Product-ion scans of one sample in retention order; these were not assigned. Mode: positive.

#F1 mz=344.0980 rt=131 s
[81.033,13] / [116.051,15] / [134.059,80] / [137.061,17] / [165.057,14] /
[181.052,39] / [183.065,100] / [184.066,13] / [185.166,13] / [213.162,19]

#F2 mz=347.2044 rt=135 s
[86.095,2] / [95.049,1] / [137.059,3] / [165.054,5] / [183.066,31] /
[184.068,6] / [191.076,1] / [244.177,1] / [345.187,5] / [347.204,100]

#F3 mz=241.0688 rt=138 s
[105.033,31] / [121.026,7] / [159.064,14] / [181.053,32] / [189.054,9] /
[199.067,7] / [209.013,9] / [223.063,17] / [229.045,7] / [241.069,100]

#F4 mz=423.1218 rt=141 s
[167.070,18] / [175.040,11] / [176.071,100] / [177.074,11] / [179.049,6] /
[187.038,6] / [203.070,71] / [204.075,7] / [245.081,12] / [261.077,5]

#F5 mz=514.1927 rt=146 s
[191.057,12] / [206.082,100] / [207.084,13] / [259.095,11] / [263.094,7] /
[368.131,16] / [425.139,10] / [511.181,40] / [512.191,12] / [512.340,17]

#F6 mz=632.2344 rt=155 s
[177.080,4] / [205.073,8] / [207.067,4] / [219.090,6] / [220.097,6] /
[264.124,100] / [265.126,20] / [632.233,37]

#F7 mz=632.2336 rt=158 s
[175.038,6] / [205.076,10] / [207.063,10] / [220.095,7] / [264.122,100] /
[265.128,17] / [545.188,5] / [630.223,5] / [630.305,6] / [632.238,35]

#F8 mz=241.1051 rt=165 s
[95.087,4] / [110.073,6] / [119.086,6] / [125.062,5] / [175.041,6] /
[212.088,6] / [222.276,5] / [223.062,4] / [225.084,7] / [241.105,100]

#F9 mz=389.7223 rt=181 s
[159.089,26] / [208.071,20] / [249.073,19] / [340.709,32] / [349.140,18] /
[354.198,40] / [371.153,18] / [375.724,41] / [376.223,20] / [389.719,100]

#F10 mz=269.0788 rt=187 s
[95.083,7] / [110.974,7] / [135.130,7] / [141.131,6] / [159.000,6] /
[162.063,6] / [179.066,6] / [187.076,9] / [232.217,7] / [269.079,100]

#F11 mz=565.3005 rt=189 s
[177.055,58] / [193.070,20] / [207.065,41] / [208.070,19] / [256.136,19] /
[288.048,15] / [303.076,17] / [318.098,100] / [427.243,17] / [445.263,20]

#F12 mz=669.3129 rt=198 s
[137.063,7] / [157.099,6] / [167.073,7] / [177.053,9] / [207.064,20] /
[209.131,6] / [355.121,6] / [361.093,10] / [625.325,15] / [669.315,100]

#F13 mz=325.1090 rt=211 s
[134.059,54] / [183.080,40] / [211.078,50] / [239.068,54] / [265.085,58] /
[271.095,40] / [285.113,61] / [297.113,39] / [307.093,38] / [325.110,100]

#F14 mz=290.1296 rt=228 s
[130.065,43] / [142.064,8] / [161.071,11] / [232.097,7] / [233.108,36] /
[245.085,7] / [271.154,7] / [273.062,9] / [274.068,8] / [290.131,100]

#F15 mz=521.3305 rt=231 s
[231.049,3] / [243.102,18] / [244.110,2] / [245.082,14] / [267.064,19] /
[274.071,11] / [275.074,3] / [281.079,2] / [519.316,2] / [521.330,100]

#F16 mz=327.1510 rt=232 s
[213.072,7] / [223.097,10] / [239.071,18] / [241.052,5] / [253.089,4] /
[255.065,4] / [271.095,8] / [285.114,10] / [297.112,11] / [327.148,100]

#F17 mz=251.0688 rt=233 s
[106.022,17] / [113.064,17] / [130.061,17] / [146.054,16] / [148.050,18] /
[201.055,33] / [217.099,18] / [219.064,79] / [237.121,20] / [251.067,100]

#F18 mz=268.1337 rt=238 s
[153.017,50] / [180.078,35] / [181.083,51] / [182.097,43] / [186.096,45] /
[195.069,39] / [226.124,65] / [227.133,40] / [240.135,42] / [268.131,100]

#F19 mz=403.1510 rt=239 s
[120.045,100] / [121.048,14] / [132.044,3] / [157.103,5] / [166.049,4] /
[191.072,8] / [239.089,4] / [266.100,4] / [335.125,3] / [385.142,14]

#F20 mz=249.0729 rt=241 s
[117.071,3] / [123.046,4] / [146.102,3] / [159.079,3] / [194.089,3] /
[198.062,3] / [199.095,3] / [200.080,3] / [231.054,3] / [249.075,100]

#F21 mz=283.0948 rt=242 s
[142.078,9] / [168.078,16] / [180.083,17] / [195.101,12] / [196.112,100] /
[210.130,9] / [222.088,11] / [266.156,11] / [267.091,13] / [283.095,27]

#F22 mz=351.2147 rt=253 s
[168.058,3] / [191.034,4] / [206.111,3] / [230.091,4] / [241.096,4] /
[275.043,3] / [349.104,3] / [349.145,16] / [349.194,7] / [351.214,100]

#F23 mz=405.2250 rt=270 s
[119.049,3] / [181.087,17] / [198.092,5] / [200.108,3] / [218.119,4] /
[274.141,3] / [276.232,4] / [283.100,4] / [403.200,5] / [405.225,100]

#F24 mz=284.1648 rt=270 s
[121.066,56] / [127.048,22] / [131.051,100] / [153.103,25] / [175.036,27] /
[266.156,30] / [269.120,30] / [273.065,48] / [282.153,71] / [284.168,65]

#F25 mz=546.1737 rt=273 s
[267.064,31] / [268.066,4] / [285.075,5] / [302.100,100] / [303.104,14]

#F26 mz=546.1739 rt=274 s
[245.083,6] / [267.064,36] / [268.067,4] / [301.105,10] / [302.101,100] /
[303.103,14]

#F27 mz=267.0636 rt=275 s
[121.029,13] / [149.067,13] / [179.076,12] / [193.085,24] / [219.088,11] /
[250.137,11] / [251.125,12] / [251.199,16] / [261.039,12] / [267.065,100]

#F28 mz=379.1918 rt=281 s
[95.010,12] / [159.009,100] / [160.011,4] / [161.006,3] / [379.192,13]

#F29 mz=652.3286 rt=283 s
[159.009,100] / [296.128,10] / [297.137,8] / [379.194,67] / [410.201,14] /
[498.181,15] / [499.187,10] / [558.199,10] / [631.237,17] / [632.230,12]

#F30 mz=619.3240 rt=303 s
[81.031,8] / [259.167,62] / [260.173,12] / [281.078,73] / [282.082,14] /
[283.093,50] / [284.099,8] / [299.089,12] / [361.237,100] / [362.241,32]

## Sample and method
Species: Citrus sinensis
Acquired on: maXis 4G
Preparation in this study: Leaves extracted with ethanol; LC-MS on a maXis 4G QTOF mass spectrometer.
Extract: ethanol
Method: maXis 4G LC-MS
Material: leaf
Title: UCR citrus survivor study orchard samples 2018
